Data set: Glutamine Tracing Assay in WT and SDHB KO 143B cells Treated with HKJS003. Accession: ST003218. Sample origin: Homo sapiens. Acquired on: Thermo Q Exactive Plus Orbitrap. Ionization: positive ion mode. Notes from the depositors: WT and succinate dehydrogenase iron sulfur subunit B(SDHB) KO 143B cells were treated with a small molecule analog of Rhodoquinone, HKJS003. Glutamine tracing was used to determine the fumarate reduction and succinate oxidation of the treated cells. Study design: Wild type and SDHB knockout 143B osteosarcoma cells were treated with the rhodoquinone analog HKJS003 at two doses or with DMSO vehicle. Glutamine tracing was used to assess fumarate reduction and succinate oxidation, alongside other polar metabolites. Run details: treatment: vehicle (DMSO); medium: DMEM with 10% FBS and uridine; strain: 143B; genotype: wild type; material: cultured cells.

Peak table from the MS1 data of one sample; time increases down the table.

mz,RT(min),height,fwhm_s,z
196.118,10.86,4.6e4,9,-
131.082,10.86,3.9e4,41,-
239.201,10.86,3.8e4,16,-
271.054,10.89,1.3e5,12,-
245.077,10.89,1.1e5,13,-
259.021,10.89,1.1e5,19,-
166.015,10.89,1.0e5,14,-
202.997,10.89,6.5e4,9,-
250.069,10.91,4.6e4,12,-
507.947,10.91,4.1e4,12,-
223.118,10.91,3.7e4,9,-
547.972,10.93,3.0e5,14,1
506.960,10.93,2.0e5,16,-
523.972,10.93,1.3e5,16,-
528.941,10.93,5.9e4,19,-
149.060,10.93,5.0e4,67,-
183.965,10.93,4.7e4,17,-
604.922,10.93,4.2e4,12,-
157.086,10.93,3.8e4,16,-
140.011,10.93,3.6e4,13,-
142.939,10.96,1.1e5,14,-
299.014,10.96,5.8e4,16,-
127.112,10.96,4.2e4,14,-
70.049,10.96,4.0e4,17,-
177.128,10.96,3.8e4,16,-
227.128,10.96,3.5e4,23,-
530.034,10.98,2.8e5,14,1
506.944,10.98,1.4e5,17,-
118.091,10.98,4.2e4,20,-
212.106,10.98,3.7e4,19,-
215.158,10.98,3.4e4,10,-
101.060,11.01,6.0e4,146,-
169.122,11.01,4.7e4,130,-
74.095,11.03,1.7e5,23,-
297.057,11.03,1.0e5,13,-
331.007,11.03,9.5e4,14,-
126.078,11.03,5.2e4,59,-
145.142,11.03,5.0e4,46,-
200.128,11.03,4.2e4,39,-
256.030,11.05,7.1e4,16,-
